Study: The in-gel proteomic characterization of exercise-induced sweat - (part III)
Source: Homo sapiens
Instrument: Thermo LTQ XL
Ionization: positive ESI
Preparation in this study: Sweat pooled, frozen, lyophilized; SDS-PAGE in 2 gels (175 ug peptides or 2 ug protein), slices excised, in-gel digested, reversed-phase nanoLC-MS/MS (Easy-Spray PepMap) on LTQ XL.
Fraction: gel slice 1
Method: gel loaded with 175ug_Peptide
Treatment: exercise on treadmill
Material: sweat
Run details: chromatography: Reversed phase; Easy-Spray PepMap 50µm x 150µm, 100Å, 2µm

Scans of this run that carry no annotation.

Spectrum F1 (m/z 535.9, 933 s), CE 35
strong (>30%): 421.8 441.8 517.1 517.9 519.0
medium (5-30%): 398.9 399.9 439.8 440.9 442.9 491.5 494.8 499.8 515.0 520.0 521.1 535.5
weak (<5%): 355.5 438.7 459.8 464.0 473.0 475.8 489.8 490.7 501.2 527.1

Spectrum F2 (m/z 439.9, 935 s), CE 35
strong (>30%): 420.9 421.9
medium (5-30%): 325.3 326.0 344.9 345.8 395.7 403.8 404.8 423.0 439.8
weak (<5%): 303.0 343.6 346.9 363.9 402.3 419.9

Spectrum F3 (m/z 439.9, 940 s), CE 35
strong (>30%): 420.9 421.9
medium (5-30%): 325.2 326.0 344.9 345.9 394.2 396.0 422.9 439.8
weak (<5%): 303.8 394.9 398.3 403.7 412.2 419.1

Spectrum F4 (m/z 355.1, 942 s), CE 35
strong (>30%): 267.0 336.9
medium (5-30%): 284.8
weak (<5%): 260.9 337.9 339.1 354.9

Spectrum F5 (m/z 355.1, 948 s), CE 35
strong (>30%): 267.1
medium (5-30%): 284.9 336.8
weak (<5%): 337.9 339.0

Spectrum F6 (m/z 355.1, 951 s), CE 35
strong (>30%): 266.9
medium (5-30%): 261.0 285.0 336.9 337.8
weak (<5%): 339.1

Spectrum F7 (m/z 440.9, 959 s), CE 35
strong (>30%): 421.8 422.9
medium (5-30%): 159.0 325.9 326.9 347.0 396.2 411.2 423.9 440.7
weak (<5%): 304.0 346.0 360.8 405.0 424.6

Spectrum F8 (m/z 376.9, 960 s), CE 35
strong (>30%): 281.0 359.0
medium (5-30%): 282.8 298.9 357.0 358.3 359.9 376.9
weak (<5%): 225.0 332.0 374.7

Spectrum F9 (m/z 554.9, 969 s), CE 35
strong (>30%): 460.8 536.1 536.8
medium (5-30%): 413.3 418.9 424.9 440.2 440.9 459.6 510.1 511.2 518.6 519.5 526.9 534.8 537.9 545.6 554.8
weak (<5%): 407.5 457.1 475.3 476.7 480.7 483.0 491.5 493.1 494.5 497.4

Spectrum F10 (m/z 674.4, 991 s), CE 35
strong (>30%): 630.5 655.7 656.6
medium (5-30%): 537.7 559.8 577.7 579.8 580.9 598.6 612.1 637.5 638.4 657.5 674.7
weak (<5%): 560.6 594.6 597.6 613.3 614.5 654.4

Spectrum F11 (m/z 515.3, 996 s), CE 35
strong (>30%): 496.8 497.8 498.6
medium (5-30%): 175.1 225.3 242.1 257.3 274.3 341.1 367.2 400.9 401.9 420.9 421.8 471.5 473.6 478.9 480.3 481.4 505.6
weak (<5%): 158.1 214.2 224.7 256.6 359.2 385.1 438.6 470.7

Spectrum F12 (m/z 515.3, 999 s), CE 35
strong (>30%): 496.8 498.1
medium (5-30%): 175.1 225.0 242.1 256.7 257.3 341.1 367.2 380.0 400.7 402.0 420.9 421.8 471.0 480.3 481.4 495.0
weak (<5%): 271.1 274.3 275.4 378.8 443.8 469.7 473.1 473.9 478.9 484.1

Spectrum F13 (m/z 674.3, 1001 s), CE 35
strong (>30%): 630.3 656.5
medium (5-30%): 559.7 579.7 580.8 612.4 655.8
weak (<5%): 538.0 560.4 613.3 637.8

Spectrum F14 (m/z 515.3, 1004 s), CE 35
strong (>30%): 175.2 257.1 480.4 481.3 496.8 498.1
medium (5-30%): 225.0 242.2 274.3 341.1 367.2 380.0 382.4 400.9 402.2 420.8 421.8 470.0 471.2 479.2 495.0 499.3 505.9 515.7
weak (<5%): 385.4 419.3 472.2 473.1

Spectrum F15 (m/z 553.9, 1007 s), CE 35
strong (>30%): 493.3 535.3 536.0 536.6
medium (5-30%): 422.3 438.6 439.7 458.8 460.0 482.1 494.4 509.2 510.1 511.5 516.9 518.0 525.4 534.2 537.4 544.5 553.7
weak (<5%): 332.3 416.9 417.9 460.9 473.8 499.0 531.2

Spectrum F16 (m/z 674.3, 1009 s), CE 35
strong (>30%): 630.5 656.5
medium (5-30%): 559.9 579.8 580.8 612.3 613.3 614.2 629.9 637.6 655.7 657.4
weak (<5%): 538.9 560.6 638.4 654.6

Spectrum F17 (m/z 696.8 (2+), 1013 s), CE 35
strong (>30%): 561.0 678.5
medium (5-30%): 522.3 560.2 582.3 583.0 602.9 652.4 660.7 679.5
weak (<5%): 600.0 602.3 634.2 636.3 650.6 653.4 659.0 660.0 680.2

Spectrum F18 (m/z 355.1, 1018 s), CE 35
strong (>30%): 267.0 336.8
medium (5-30%): 285.0 337.9 339.1 354.8
weak (<5%): 334.9

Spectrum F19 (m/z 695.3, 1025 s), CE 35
strong (>30%): 559.0 676.9 678.2
medium (5-30%): 218.1 250.1 278.1 329.1 347.4 349.2 461.0 478.1 532.1 549.3 559.8 580.8 581.5 598.7 600.9 601.9 631.0 635.3 650.6 651.7 659.1 660.4 668.6 674.7 675.5

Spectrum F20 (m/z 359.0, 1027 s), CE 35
strong (>30%): 340.9
medium (5-30%): 342.0 359.0
weak (<5%): 265.0 269.1 270.2 271.0 278.8 314.8 322.7 327.1 338.9

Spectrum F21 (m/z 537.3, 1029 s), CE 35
strong (>30%): 477.3 519.3
medium (5-30%): 381.3 442.8
weak (<5%): 443.9 493.2 520.4

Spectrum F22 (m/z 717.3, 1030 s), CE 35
strong (>30%): 589.3 699.0 700.2
medium (5-30%): 500.2 518.3 572.2 580.8 602.9 621.0 622.8 623.8 657.2 680.6 681.5 697.8
weak (<5%): 571.2 603.9

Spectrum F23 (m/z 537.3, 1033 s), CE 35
strong (>30%): 477.3 519.4
medium (5-30%): 381.3 442.7 518.8
weak (<5%): 423.0 493.2

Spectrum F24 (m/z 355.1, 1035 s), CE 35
strong (>30%): 267.0 336.9
medium (5-30%): 284.9 336.3 339.0
weak (<5%): 260.9 337.9 354.9

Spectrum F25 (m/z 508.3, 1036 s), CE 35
strong (>30%): 490.0 491.2
medium (5-30%): 175.0 304.9 334.2 394.1 412.0 413.8 414.8 422.1 465.9 471.8 472.7 473.6 478.1 489.3 498.8 499.7 508.6
weak (<5%): 287.3 345.2 378.5 392.0 462.1 463.7 464.9 466.9 487.5

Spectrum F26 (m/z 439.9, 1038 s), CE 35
strong (>30%): 420.9 422.0
medium (5-30%): 325.8 344.8 345.9 396.0 397.2 404.0 430.5 439.9
weak (<5%): 303.4 354.1 355.1 360.0 379.1 382.5 393.2 395.1 397.9 403.0 412.0 413.4 423.5

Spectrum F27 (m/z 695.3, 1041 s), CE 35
strong (>30%): 559.2 580.7 581.4 676.8 678.4
medium (5-30%): 250.2 261.1 278.1 329.2 331.8 349.1 418.4 478.1 504.3 514.3 549.4 567.1 600.9 601.9 608.0 635.3 650.7 656.8 658.9 660.1 675.1 676.1 677.5

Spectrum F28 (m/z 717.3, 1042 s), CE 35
strong (>30%): 589.3 698.9
medium (5-30%): 500.3 572.2 581.1 602.6 603.3 622.9 623.9 681.0 699.7 700.3
weak (<5%): 518.2 657.3 682.2 697.2

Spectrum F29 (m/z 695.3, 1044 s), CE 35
strong (>30%): 676.7 677.5 678.5
medium (5-30%): 249.9 261.1 278.0 329.2 332.0 347.3 349.2 418.3 461.1 478.2 486.1 514.1 548.8 549.6 558.7 559.5 580.7 581.3 600.8 601.8 635.0 648.6 659.2 674.9 685.6

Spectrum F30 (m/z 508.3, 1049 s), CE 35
strong (>30%): 490.0 491.2
medium (5-30%): 175.1 269.1 305.2 334.2 380.2 413.2 414.0 414.9 422.2 432.4 437.2 450.7 456.4 462.4 463.8 471.1 472.2 473.2 474.2 481.4 487.8 489.3 492.1 498.7 507.9
weak (<5%): 205.1

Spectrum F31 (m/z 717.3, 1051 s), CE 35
strong (>30%): 589.3
medium (5-30%): 518.2 572.3 581.1 602.9 622.7 623.8 698.6 699.4 700.3
weak (<5%): 500.1 571.4 603.7 657.2 680.6 681.3 697.3

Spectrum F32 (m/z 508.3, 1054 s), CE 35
strong (>30%): 489.9 491.1
medium (5-30%): 175.1 305.2 393.7 414.0 415.0 462.9 464.0 472.0 473.3 474.2 488.1 498.5 508.4
weak (<5%): 205.2 242.2 326.0 333.8 394.6 410.4 412.1 427.9 444.8 448.0 477.5 478.4 499.8

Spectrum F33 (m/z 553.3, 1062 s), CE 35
strong (>30%): 493.4 534.2 535.0 535.8
medium (5-30%): 422.3 438.2 438.9 458.7 492.7 516.9 518.2 532.3 536.4
weak (<5%): 378.1 425.1 459.9 482.3 509.0 509.8 543.6 544.4 553.7

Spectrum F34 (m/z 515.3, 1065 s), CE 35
strong (>30%): 175.1 242.1 257.1 480.3 481.4 497.1 498.3
medium (5-30%): 158.0 214.2 225.0 271.2 274.4 341.3 367.3 368.3 382.0 385.3 402.2 420.8 421.9 470.6 473.4 479.2 496.3
weak (<5%): 208.1 323.2 324.2 463.4

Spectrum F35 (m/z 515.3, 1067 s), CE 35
strong (>30%): 175.1 242.1 257.2 480.2 481.3 497.5 498.5
medium (5-30%): 158.1 214.2 225.2 271.1 274.2 324.2 325.2 341.2 367.3 368.4 382.3 385.3 402.3 420.2 421.9 463.4 473.3 496.7
weak (<5%): 323.2 400.9 421.1

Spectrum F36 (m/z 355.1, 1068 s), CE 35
strong (>30%): 267.0 337.0
medium (5-30%): 285.0 337.9 354.8
weak (<5%): 334.9 336.2 339.2

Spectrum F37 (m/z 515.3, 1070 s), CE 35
strong (>30%): 175.1 242.1 257.2 480.3 481.3 497.2 498.4
medium (5-30%): 158.1 225.2 271.2 274.1 341.2 367.2 368.2 382.3 385.2 402.3 420.4 421.1 463.3
weak (<5%): 208.0 214.2 224.4 323.2 324.2 400.9 479.1 496.1

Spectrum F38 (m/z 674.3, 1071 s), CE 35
strong (>30%): 630.4 656.5
medium (5-30%): 559.6 612.6 638.0 655.7 657.4
weak (<5%): 560.4 580.7 613.5 614.3

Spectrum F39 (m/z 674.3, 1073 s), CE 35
strong (>30%): 630.5 656.4
medium (5-30%): 560.1 612.3 613.4 614.3 655.6 657.4
weak (<5%): 638.5

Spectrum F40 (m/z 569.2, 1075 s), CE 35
strong (>30%): 509.4 550.6 551.5
medium (5-30%): 454.8 474.8 475.7 508.7 532.9
weak (<5%): 440.0 491.3 525.2 549.2 552.5 559.6 560.4 569.6

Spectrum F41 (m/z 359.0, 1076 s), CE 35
strong (>30%): 340.9
medium (5-30%): 264.9 327.0 341.9 358.8
weak (<5%): 269.1 315.0 322.8 339.0

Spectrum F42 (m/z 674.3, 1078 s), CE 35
strong (>30%): 630.3 656.4
medium (5-30%): 559.6 612.4 613.4 638.0 655.6 657.4
weak (<5%): 560.5 579.8 614.3

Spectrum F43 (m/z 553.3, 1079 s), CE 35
strong (>30%): 493.3 534.9 536.1
medium (5-30%): 422.3 438.3 458.8 459.7 511.4 516.9 518.2
weak (<5%): 378.2 438.9 492.2 508.7 509.3 532.5 533.7 542.7

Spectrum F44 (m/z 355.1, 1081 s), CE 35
strong (>30%): 266.9 336.8
medium (5-30%): 285.0 337.7
weak (<5%): 260.9 338.9 355.0

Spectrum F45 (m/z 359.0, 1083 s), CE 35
strong (>30%): 340.9
medium (5-30%): 270.0 338.9 341.8 358.7
weak (<5%): 264.9 269.1 279.0 287.0 315.0 317.9 327.0 331.3 342.7

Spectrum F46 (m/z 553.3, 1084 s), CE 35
strong (>30%): 493.2 535.0 535.9
medium (5-30%): 422.3 438.4 458.9 516.9 518.2 534.2 536.6
weak (<5%): 459.9 509.2 511.3 532.3

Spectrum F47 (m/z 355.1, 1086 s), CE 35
strong (>30%): 267.0 336.8
medium (5-30%): 285.0 337.9
weak (<5%): 311.0 339.0 355.0

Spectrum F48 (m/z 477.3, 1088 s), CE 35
strong (>30%): 236.0 458.4 459.0 460.0
medium (5-30%): 247.1 335.3 340.8 347.3 362.3 362.9 364.2 374.5 380.9 382.7 383.8 397.6 400.6 406.2 433.0 436.0 440.9 442.4 443.3 449.8 456.8 466.8 468.1 477.0

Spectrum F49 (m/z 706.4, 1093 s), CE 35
strong (>30%): 592.0 646.2 688.1 689.3
medium (5-30%): 258.0 301.2 414.1 475.4 560.5 578.2 593.0 611.6 612.8 616.2 629.8 647.2 660.3 669.7 670.3 676.3 687.3
weak (<5%): 319.5 571.0 658.0 661.9 662.8 667.8 674.9

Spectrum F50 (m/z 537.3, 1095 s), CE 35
strong (>30%): 477.3 519.4
medium (5-30%): 381.4 518.7 520.5
weak (<5%): 442.9 493.3

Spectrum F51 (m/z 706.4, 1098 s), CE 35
strong (>30%): 591.9 592.7 646.2 687.8 688.6 689.5
medium (5-30%): 301.2 412.5 414.0 560.3 570.0 570.9 573.3 578.6 610.1 611.7 612.7 616.3 643.1 661.9 664.0 667.8 669.9 670.7 676.2 686.3 687.2 696.9
